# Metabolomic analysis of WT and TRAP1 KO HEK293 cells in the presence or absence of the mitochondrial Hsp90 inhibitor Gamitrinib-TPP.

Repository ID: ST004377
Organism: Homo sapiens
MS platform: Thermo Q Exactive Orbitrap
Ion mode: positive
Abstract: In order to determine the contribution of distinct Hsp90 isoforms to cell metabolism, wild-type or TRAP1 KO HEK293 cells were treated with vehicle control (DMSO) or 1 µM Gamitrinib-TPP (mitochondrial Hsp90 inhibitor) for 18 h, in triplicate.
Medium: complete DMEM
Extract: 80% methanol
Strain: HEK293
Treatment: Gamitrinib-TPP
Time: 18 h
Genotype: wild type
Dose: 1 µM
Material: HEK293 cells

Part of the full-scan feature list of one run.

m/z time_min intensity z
187.144 21.58 8.5e4 -
207.097 21.58 8.4e4 -
213.135 21.58 8.2e4 -
243.134 21.58 8.0e4 -
215.158 21.58 7.9e4 -
167.082 21.58 7.5e4 -
172.144 21.58 7.4e4 -
201.135 21.58 6.9e4 -
197.128 21.58 6.2e4 -
188.128 21.58 5.2e4 -
172.108 21.60 2.6e5 -
98.060 21.60 2.6e5 -
160.108 21.60 2.5e5 -
186.124 21.60 2.5e5 -
188.103 21.60 2.4e5 -
163.133 21.60 2.3e5 -
141.102 21.60 2.3e5 -
112.076 21.60 2.2e5 -
184.108 21.60 2.2e5 -
130.134 21.60 2.2e5 -
185.092 21.60 2.1e5 -
132.084 21.60 2.1e5 -
124.096 21.60 2.1e5 -
142.123 21.60 2.0e5 -
144.102 21.60 2.0e5 -
92.070 21.60 1.9e5 -
155.118 21.60 1.8e5 -
170.129 21.60 1.7e5 -
127.050 21.60 1.7e5 -
200.103 21.60 1.7e5 -
85.065 21.60 1.7e5 -
135.117 21.60 1.6e5 -
97.040 21.60 1.6e5 -
158.129 21.60 1.6e5 -
146.129 21.60 1.5e5 -
127.075 21.60 1.5e5 -
186.087 21.60 1.5e5 -
139.112 21.60 1.3e5 -
160.072 21.60 1.3e5 -
109.101 21.60 1.3e5 -
162.090 21.60 1.2e5 -
156.102 21.60 1.2e5 -
113.060 21.60 1.2e5 -
169.072 21.60 1.0e5 -
141.127 21.60 1.0e5 -
149.023 21.60 9.5e4 -
199.169 21.60 9.4e4 -
220.119 21.60 9.0e4 -
155.107 21.60 8.8e4 -
138.090 21.60 8.8e4 -
142.134 21.60 8.3e4 -
221.103 21.60 7.9e4 -
137.071 21.60 7.9e4 -
112.039 21.60 7.3e4 -
171.138 21.60 7.1e4 -
156.138 21.60 6.7e4 -
110.060 21.60 6.6e4 -
167.143 21.60 6.6e4 -
72.081 21.62 2.4e5 -
86.096 21.62 1.9e5 -
142.086 21.62 1.8e5 -
135.077 21.62 1.8e5 -
128.045 21.62 1.3e5 -
138.086 21.62 9.6e4 -
177.109 21.62 9.0e4 -
96.044 21.62 7.9e4 -
125.093 21.65 1.7e5 -
124.071 21.65 6.6e4 -
165.077 21.69 2.5e5 -
121.064 21.69 1.0e5 -
124.102 21.69 9.1e4 -
124.099 21.69 8.0e4 -
267.194 21.69 4.5e4 -
152.082 21.71 2.4e5 -
169.145 21.71 2.1e5 -
155.129 21.71 2.1e5 -
120.056 21.71 2.0e5 -
115.095 21.71 1.9e5 -
74.096 21.71 1.6e5 -
90.055 21.71 1.6e5 -
123.067 21.71 1.5e5 -
148.087 21.71 1.4e5 -
144.077 21.71 1.4e5 -
192.124 21.71 1.4e5 -
108.055 21.71 1.3e5 -
157.122 21.71 1.3e5 -
177.113 21.71 1.0e5 -
183.174 21.71 8.5e4 -
209.140 21.71 7.3e4 -
150.066 21.71 6.8e4 -
79.029 21.71 6.6e4 -
157.086 21.71 6.5e4 -
197.103 21.73 2.7e5 -
238.130 21.73 2.1e5 -
151.112 21.73 2.0e5 -
150.079 21.73 1.7e5 -
136.076 21.73 1.6e5 -
221.103 21.73 1.5e5 -
95.085 21.73 1.4e5 -
136.051 21.73 1.4e5 -
